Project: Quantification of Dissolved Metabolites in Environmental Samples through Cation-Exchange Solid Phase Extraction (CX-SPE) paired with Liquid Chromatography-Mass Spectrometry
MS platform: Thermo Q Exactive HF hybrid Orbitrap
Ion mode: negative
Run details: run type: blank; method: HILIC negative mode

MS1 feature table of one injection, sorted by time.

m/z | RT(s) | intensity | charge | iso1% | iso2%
142.939 | 576 | 6.2e4 | - | - | -
118.941 | 576 | 5.9e4 | - | - | -
165.942 | 576 | 5.9e4 | - | - | -
246.008 | 576 | 5.2e4 | - | - | -
82.960 | 577 | 2.9e5 | - | - | -
322.065 | 577 | 1.5e5 | - | - | -
102.946 | 577 | 1.2e5 | - | - | -
132.957 | 577 | 5.3e4 | - | - | -
179.997 | 577 | 5.0e4 | - | - | -
82.968 | 577 | 4.7e4 | - | - | -
195.953 | 577 | 4.7e4 | - | - | -
99.044 | 578 | 7.7e4 | - | - | -
270.009 | 578 | 6.1e4 | - | - | -
208.911 | 579 | 6.3e4 | - | - | -
291.991 | 579 | 6.0e4 | - | - | -
95.951 | 579 | 5.4e4 | - | - | -
229.072 | 579 | 4.9e4 | - | - | -
167.035 | 580 | 6.5e4 | - | - | -
302.998 | 580 | 4.9e4 | - | - | -
212.132 | 580 | 4.9e4 | - | - | -
135.044 | 580 | 3.2e5 | - | - | -
78.973 | 580 | 4.6e4 | - | - | -
94.997 | 581 | 5.4e4 | - | - | -
215.997 | 582 | 1.1e5 | - | - | -
200.058 | 583 | 4.6e4 | - | - | -
108.019 | 584 | 1.5e5 | - | - | -
133.040 | 584 | 1.1e5 | - | - | -
200.094 | 584 | 1.1e5 | - | - | -
202.073 | 584 | 1.1e5 | - | - | -
158.047 | 584 | 8.7e4 | - | - | -
61.003 | 584 | 6.3e4 | - | - | -
241.085 | 584 | 5.0e4 | - | - | -
176.046 | 584 | 4.9e4 | - | - | -
200.002 | 585 | 3.4e5 | - | - | -
199.007 | 585 | 2.5e5 | - | - | -
139.965 | 585 | 2.0e5 | - | - | -
114.935 | 585 | 1.5e5 | - | - | -
235.954 | 585 | 1.3e5 | - | - | -
135.944 | 587 | 3.2e5 | - | - | -
214.082 | 587 | 1.3e5 | - | - | -
61.027 | 587 | 5.4e4 | - | - | -
173.008 | 587 | 4.9e4 | - | - | -
146.965 | 588 | 3.7e5 | - | - | -
66.009 | 588 | 2.7e5 | - | - | -
179.057 | 588 | 1.0e5 | - | - | -
108.039 | 588 | 7.6e4 | - | - | -
85.999 | 588 | 7.5e4 | - | - | -
313.932 | 588 | 7.4e4 | - | - | -
191.057 | 588 | 7.3e4 | - | - | -
149.083 | 588 | 6.4e4 | - | - | -
297.154 | 588 | 5.0e4 | - | - | -
137.046 | 588 | 4.8e4 | - | - | -
94.004 | 589 | 6.8e4 | - | - | -
114.935 | 591 | 1.3e5 | - | - | -
182.994 | 592 | 1.0e5 | 2 | 28 | -
272.019 | 593 | 1.8e5 | - | - | -
188.057 | 595 | 5.7e4 | - | - | -
211.074 | 595 | 5.2e4 | - | - | -
87.019 | 596 | 1.8e5 | - | - | -
140.046 | 596 | 7.8e4 | - | - | -
118.014 | 598 | 1.8e5 | - | - | -
246.008 | 598 | 4.9e4 | - | - | -
207.030 | 601 | 1.2e5 | - | - | -
216.993 | 601 | 1.0e5 | - | - | -
183.983 | 601 | 1.0e5 | - | - | -
61.017 | 602 | 1.3e5 | - | - | -
163.040 | 602 | 6.2e4 | - | - | -
270.996 | 604 | 2.1e5 | - | - | -
203.093 | 604 | 8.4e4 | - | - | -
114.935 | 605 | 1.2e5 | - | - | -
115.076 | 606 | 1.3e5 | - | - | -
167.053 | 606 | 1.1e5 | - | - | -
123.019 | 606 | 6.9e4 | - | - | -
61.027 | 606 | 5.9e4 | - | - | -
61.002 | 607 | 9.7e4 | - | - | -
198.008 | 607 | 5.6e4 | - | - | -
76.987 | 607 | 5.3e4 | - | - | -
79.956 | 609 | 1.6e5 | - | - | -
94.963 | 609 | 5.9e4 | - | - | -
229.018 | 609 | 5.6e4 | - | - | -
107.043 | 610 | 3.7e5 | - | - | -
122.035 | 610 | 2.5e5 | - | - | -
65.997 | 610 | 2.5e5 | - | - | -
111.055 | 610 | 2.2e5 | - | - | -
134.072 | 610 | 1.5e5 | - | - | -
184.001 | 610 | 1.3e5 | - | - | -
69.008 | 610 | 1.2e5 | - | - | -
158.047 | 610 | 9.5e4 | - | - | -
191.094 | 610 | 8.3e4 | - | - | -
107.037 | 610 | 8.0e4 | - | - | -
237.090 | 610 | 6.9e4 | - | - | -
79.029 | 610 | 6.9e4 | - | - | -
76.003 | 610 | 6.5e4 | - | - | -
211.074 | 610 | 6.2e4 | - | - | -
162.030 | 610 | 6.1e4 | - | - | -
158.035 | 610 | 5.8e4 | - | - | -
180.077 | 610 | 5.0e4 | - | - | -
61.996 | 611 | 3.0e5 | - | - | -
209.024 | 611 | 8.4e4 | - | - | -
227.632 | 611 | 4.9e4 | - | - | -
312.012 | 612 | 1.7e5 | - | - | -
61.036 | 612 | 5.6e4 | - | - | -
537.214 | 612 | 5.3e4 | - | - | -
78.966 | 613 | 2.1e5 | - | - | -
210.008 | 613 | 1.1e5 | - | - | -
167.053 | 613 | 1.1e5 | - | - | -
90.009 | 614 | 2.1e5 | - | - | -
200.002 | 615 | 1.1e5 | - | - | -
94.963 | 615 | 6.1e4 | - | - | -
190.977 | 615 | 5.4e4 | - | - | -
212.019 | 616 | 6.3e4 | - | - | -
206.517 | 616 | 5.8e4 | - | - | -
287.912 | 616 | 5.4e4 | - | - | -
203.031 | 616 | 5.0e4 | - | - | -
173.082 | 617 | 3.2e5 | 1 | 13 | -
291.988 | 618 | 7.3e4 | - | - | -
61.003 | 618 | 5.9e4 | - | - | -
251.995 | 619 | 1.8e5 | - | - | -
177.991 | 619 | 1.2e5 | - | - | -
441.102 | 619 | 6.5e4 | - | - | -
184.007 | 619 | 6.3e4 | - | - | -
118.050 | 619 | 5.6e4 | - | - | -
166.014 | 620 | 2.4e5 | - | - | -
163.040 | 620 | 1.1e5 | - | - | -
207.030 | 621 | 2.4e5 | 1 | 10 | -
232.009 | 621 | 2.4e5 | 1 | 12 | -
206.015 | 621 | 2.1e5 | - | - | -
217.997 | 621 | 1.7e5 | - | - | -
114.935 | 621 | 1.4e5 | - | - | -
210.497 | 621 | 7.9e4 | - | - | -
191.035 | 622 | 1.5e5 | - | - | -
184.991 | 622 | 1.2e5 | - | - | -
61.027 | 622 | 5.7e4 | - | - | -
142.040 | 622 | 5.5e4 | - | - | -
147.045 | 623 | 1.6e5 | - | - | -
229.029 | 623 | 7.8e4 | - | - | -
94.996 | 623 | 5.7e4 | - | - | -
199.964 | 625 | 5.2e4 | - | - | -
196.002 | 626 | 6.1e4 | - | - | -
201.090 | 626 | 5.1e4 | - | - | -
203.002 | 627 | 1.8e5 | - | - | -
93.008 | 627 | 1.4e5 | - | - | -
96.008 | 627 | 1.3e5 | - | - | -
152.993 | 627 | 5.7e4 | - | - | -
271.040 | 628 | 7.1e4 | - | - | -
183.983 | 628 | 4.9e4 | - | - | -
61.004 | 629 | 4.7e4 | - | - | -
76.987 | 630 | 5.1e4 | - | - | -
93.034 | 631 | 3.1e5 | 1 | 6 | -
179.997 | 631 | 2.5e5 | - | - | -
202.018 | 631 | 7.6e4 | - | - | -
139.006 | 632 | 2.0e5 | - | - | -
167.053 | 632 | 8.5e4 | - | - | -
205.997 | 633 | 2.0e5 | 2 | 24 | -
79.956 | 634 | 2.1e5 | - | - | -
201.015 | 634 | 1.1e5 | - | - | -
202.499 | 634 | 2.0e5 | - | - | -
97.971 | 634 | 8.4e4 | - | - | -
283.058 | 634 | 7.1e4 | - | - | -
307.065 | 634 | 6.1e4 | - | - | -
137.046 | 634 | 5.1e4 | - | - | -
211.997 | 635 | 6.5e4 | - | - | -
213.010 | 635 | 4.9e4 | - | - | -
127.025 | 636 | 4.8e4 | - | - | -
151.039 | 636 | 4.7e4 | - | - | -
202.002 | 637 | 2.1e5 | - | - | -
128.034 | 637 | 5.8e4 | - | - | -
198.989 | 638 | 1.9e5 | 2 | 20 | -
221.024 | 639 | 1.6e5 | - | - | -
195.030 | 639 | 1.2e5 | - | - | -
210.004 | 639 | 8.5e4 | - | - | -
221.046 | 639 | 6.1e4 | - | - | -
257.013 | 640 | 5.3e4 | - | - | -
229.018 | 641 | 7.8e4 | - | - | -
122.002 | 641 | 5.5e4 | - | - | -
61.036 | 642 | 5.6e4 | - | - | -
77.969 | 643 | 2.4e5 | - | - | -
114.935 | 643 | 1.3e5 | - | - | -
107.037 | 643 | 6.4e4 | - | - | -
165.040 | 644 | 1.2e5 | - | - | -
377.984 | 644 | 7.6e4 | - | - | -
114.004 | 644 | 5.1e4 | - | - | -
233.924 | 645 | 1.2e5 | - | - | -
61.027 | 645 | 4.8e4 | - | - | -
114.935 | 646 | 1.3e5 | - | - | -
223.003 | 647 | 2.3e5 | - | - | -
247.029 | 647 | 5.7e4 | - | - | -
61.017 | 648 | 1.0e5 | - | - | -
254.997 | 648 | 4.8e4 | - | - | -
206.015 | 649 | 6.6e4 | - | - | -
196.064 | 650 | 6.1e4 | - | - | -
135.044 | 653 | 8.6e4 | - | - | -
179.035 | 654 | 9.6e4 | - | - | -
292.892 | 655 | 1.2e5 | - | - | -
200.002 | 655 | 1.1e5 | - | - | -
155.046 | 655 | 5.8e4 | - | - | -
149.083 | 655 | 4.6e4 | - | - | -
124.001 | 655 | 4.6e4 | - | - | -
116.928 | 656 | 3.5e5 | - | - | -
225.999 | 657 | 1.2e5 | 1 | 19 | -
71.013 | 658 | 2.4e5 | - | - | -
202.997 | 661 | 1.7e5 | 2 | 26 | -
143.034 | 661 | 1.2e5 | - | - | -
158.047 | 661 | 8.3e4 | - | - | -
183.004 | 662 | 5.1e4 | - | - | -
96.984 | 663 | 2.3e5 | - | - | -
219.005 | 663 | 7.9e4 | - | - | -
116.006 | 663 | 5.0e4 | - | - | -
190.487 | 664 | 6.4e4 | - | - | -
404.973 | 665 | 6.6e4 | - | - | -
99.044 | 665 | 5.6e4 | - | - | -
61.017 | 665 | 1.1e5 | - | - | -
127.039 | 667 | 6.9e4 | - | - | -
155.988 | 667 | 5.9e4 | - | - | -
201.982 | 668 | 9.0e4 | - | - | -
76.003 | 668 | 5.3e4 | - | - | -
167.997 | 669 | 5.9e4 | - | - | -
156.996 | 669 | 5.0e4 | - | - | -
155.046 | 669 | 4.8e4 | - | - | -
141.066 | 669 | 4.7e4 | - | - | -
94.996 | 670 | 5.1e4 | - | - | -
214.082 | 671 | 1.5e5 | - | - | -
114.935 | 671 | 1.2e5 | - | - | -
184.028 | 671 | 8.8e4 | - | - | -
310.903 | 672 | 1.2e5 | - | - | -
174.962 | 672 | 8.7e4 | - | - | -
199.007 | 674 | 2.9e5 | 2 | 21 | -
205.007 | 674 | 6.5e4 | - | - | -
193.014 | 674 | 5.7e4 | - | - | -
184.020 | 675 | 1.4e5 | - | - | -
61.017 | 677 | 1.3e5 | - | - | -
61.003 | 677 | 1.1e5 | - | - | -
184.991 | 677 | 6.0e4 | - | - | -
145.983 | 677 | 4.6e4 | - | - | -
123.901 | 678 | 2.3e5 | - | - | -
155.946 | 678 | 2.3e5 | - | - | -
114.506 | 678 | 7.3e4 | - | - | -
128.034 | 678 | 6.2e4 | - | - | -
167.053 | 678 | 4.7e4 | - | - | -
105.045 | 679 | 3.6e5 | - | - | -
203.489 | 679 | 2.7e5 | - | - | -
90.009 | 679 | 2.0e5 | - | - | -
199.062 | 680 | 5.3e4 | - | - | -
203.999 | 680 | 5.1e4 | - | - | -
88.987 | 680 | 4.6e4 | - | - | -
94.963 | 682 | 5.6e4 | - | - | -
170.046 | 682 | 4.9e4 | - | - | -
203.991 | 683 | 6.4e4 | - | - | -
61.004 | 685 | 5.2e4 | - | - | -
107.037 | 686 | 6.4e4 | - | - | -
180.030 | 687 | 4.9e4 | - | - | -
114.935 | 688 | 1.1e5 | - | - | -
76.987 | 688 | 4.7e4 | - | - | -
195.008 | 689 | 1.5e5 | - | - | -
122.975 | 689 | 4.8e4 | - | - | -
138.019 | 690 | 1.8e5 | - | - | -
215.997 | 690 | 5.2e4 | - | - | -
242.997 | 690 | 5.1e4 | - | - | -
125.006 | 691 | 6.2e4 | - | - | -
373.024 | 692 | 1.4e5 | - | - | -
97.040 | 692 | 1.2e5 | - | - | -
350.045 | 693 | 5.8e4 | - | - | -
168.996 | 693 | 5.2e4 | - | - | -
108.019 | 695 | 1.7e5 | - | - | -
135.067 | 695 | 7.3e4 | - | - | -
146.983 | 695 | 6.5e4 | - | - | -
61.004 | 695 | 4.9e4 | - | - | -
61.001 | 696 | 1.3e5 | - | - | -
146.487 | 696 | 6.8e4 | - | - | -
190.340 | 696 | 4.9e4 | - | - | -
211.007 | 697 | 3.7e5 | 1 | 8 | -
257.013 | 697 | 2.6e5 | - | - | -
128.002 | 697 | 1.1e5 | - | - | -
267.073 | 697 | 7.6e4 | - | - | -
292.980 | 697 | 5.8e4 | - | - | -
61.027 | 697 | 5.7e4 | - | - | -
395.006 | 697 | 5.5e4 | - | - | -
61.998 | 698 | 8.0e4 | - | - | -
197.000 | 701 | 8.5e4 | - | - | -
129.055 | 701 | 8.0e4 | - | - | -
76.003 | 701 | 5.7e4 | - | - | -
173.045 | 702 | 2.0e5 | - | - | -
152.046 | 702 | 9.0e4 | - | - | -
158.047 | 703 | 1.2e5 | - | - | -
156.056 | 703 | 1.1e5 | - | - | -
204.089 | 703 | 8.2e4 | - | - | -
245.013 | 703 | 6.7e4 | - | - | -
169.052 | 703 | 6.5e4 | - | - | -
148.062 | 703 | 4.6e4 | - | - | -
216.989 | 704 | 6.1e4 | - | - | -
195.992 | 705 | 1.6e5 | - | - | -
104.034 | 705 | 5.9e4 | - | - | -
134.972 | 709 | 4.8e4 | - | - | -
115.014 | 710 | 4.7e4 | - | - | -
191.507 | 711 | 5.8e4 | - | - | -
145.986 | 712 | 1.0e5 | - | - | -
203.489 | 712 | 9.3e4 | - | - | -
234.922 | 712 | 8.2e4 | - | - | -
61.010 | 712 | 4.8e4 | - | - | -
61.005 | 714 | 4.7e4 | - | - | -
94.963 | 715 | 5.1e4 | - | - | -
142.040 | 716 | 8.0e4 | - | - | -
182.047 | 716 | 6.4e4 | - | - | -
116.034 | 716 | 4.9e4 | - | - | -
149.083 | 716 | 4.9e4 | - | - | -
191.999 | 717 | 8.3e4 | - | - | -
146.045 | 717 | 6.8e4 | - | - | -
194.940 | 718 | 1.8e5 | - | - | -
166.018 | 718 | 1.1e5 | - | - | -
125.899 | 718 | 9.6e4 | - | - | -
234.933 | 718 | 9.2e4 | - | - | -
256.915 | 718 | 5.2e4 | - | - | -
90.009 | 719 | 3.2e5 | - | - | -
117.020 | 719 | 6.4e4 | - | - | -
161.045 | 720 | 2.0e5 | - | - | -
198.078 | 720 | 1.9e5 | - | - | -
144.056 | 720 | 1.7e5 | - | - | -
121.040 | 720 | 1.5e5 | - | - | -
210.079 | 720 | 1.3e5 | - | - | -
202.073 | 720 | 1.3e5 | - | - | -
133.040 | 720 | 1.3e5 | - | - | -
119.024 | 720 | 1.2e5 | - | - | -
89.013 | 720 | 1.1e5 | - | - | -
195.030 | 720 | 9.9e4 | - | - | -
174.067 | 720 | 9.6e4 | - | - | -
108.039 | 720 | 9.2e4 | - | - | -
191.094 | 720 | 9.0e4 | - | - | -
196.063 | 720 | 8.6e4 | - | - | -
188.057 | 720 | 8.3e4 | - | - | -
228.089 | 720 | 8.2e4 | - | - | -
119.061 | 720 | 8.1e4 | - | - | -
230.105 | 720 | 7.8e4 | - | - | -
112.039 | 720 | 7.0e4 | - | - | -
160.062 | 720 | 6.9e4 | - | - | -
135.031 | 720 | 6.8e4 | - | - | -
176.082 | 720 | 6.3e4 | - | - | -
211.074 | 720 | 5.7e4 | - | - | -
137.046 | 720 | 5.5e4 | - | - | -
155.036 | 720 | 5.5e4 | - | - | -
158.035 | 720 | 5.4e4 | - | - | -
224.094 | 720 | 5.2e4 | - | - | -
193.073 | 720 | 5.2e4 | - | - | -
132.020 | 720 | 4.9e4 | - | - | -
122.071 | 720 | 4.9e4 | - | - | -
78.973 | 720 | 4.8e4 | - | - | -
61.017 | 721 | 1.1e5 | - | - | -
322.887 | 722 | 7.6e4 | - | - | -
61.027 | 722 | 5.4e4 | - | - | -
174.954 | 723 | 3.4e5 | - | - | -
136.936 | 723 | 6.7e4 | - | - | -
234.008 | 723 | 5.7e4 | - | - | -
216.922 | 723 | 5.1e4 | - | - | -
156.944 | 724 | 1.5e5 | - | - | -
110.984 | 724 | 5.4e4 | - | - | -
152.975 | 724 | 4.8e4 | - | - | -
78.958 | 725 | 5.9e4 | - | - | -
94.962 | 726 | 4.9e4 | - | - | -
122.035 | 727 | 3.8e5 | - | - | -
144.975 | 727 | 1.5e5 | - | - | -
108.039 | 727 | 9.9e4 | - | - | -
191.057 | 727 | 9.0e4 | - | - | -
228.089 | 727 | 8.2e4 | - | - | -
174.078 | 727 | 7.1e4 | - | - | -
151.062 | 727 | 7.1e4 | - | - | -
255.101 | 727 | 7.1e4 | - | - | -
110.043 | 727 | 6.9e4 | - | - | -
155.017 | 727 | 5.5e4 | - | - | -
225.090 | 728 | 8.0e4 | - | - | -
119.946 | 728 | 6.6e4 | - | - | -
341.110 | 729 | 9.9e4 | - | - | -
114.935 | 729 | 9.9e4 | - | - | -
300.905 | 729 | 6.9e4 | - | - | -
66.009 | 730 | 3.2e5 | - | - | -
134.072 | 730 | 1.0e5 | - | - | -
94.004 | 730 | 9.0e4 | - | - | -
104.024 | 730 | 7.6e4 | - | - | -
76.003 | 730 | 7.1e4 | - | - | -
117.020 | 730 | 6.6e4 | - | - | -
76.987 | 730 | 5.6e4 | - | - | -
189.040 | 731 | 9.1e4 | - | - | -
207.992 | 732 | 8.6e4 | - | - | -
94.996 | 732 | 5.1e4 | - | - | -
132.029 | 733 | 1.9e5 | - | - | -
120.994 | 734 | 7.2e4 | - | - | -
61.027 | 736 | 6.4e4 | - | - | -
114.935 | 737 | 1.0e5 | - | - | -
94.963 | 737 | 4.6e4 | - | - | -
61.003 | 738 | 9.9e4 | - | - | -
180.030 | 738 | 4.9e4 | - | - | -
190.672 | 739 | 1.0e5 | - | - | -
137.024 | 740 | 5.5e4 | - | - | -
203.999 | 742 | 1.2e5 | - | - | -
196.331 | 743 | 5.3e4 | - | - | -
184.020 | 744 | 2.0e5 | 1 | 13 | -
114.935 | 744 | 1.1e5 | - | - | -
114.506 | 744 | 1.0e5 | - | - | -
124.051 | 745 | 1.8e5 | - | - | -
428.851 | 745 | 4.8e4 | - | - | -
115.039 | 747 | 1.3e5 | - | - | -
251.000 | 747 | 4.6e4 | - | - | -
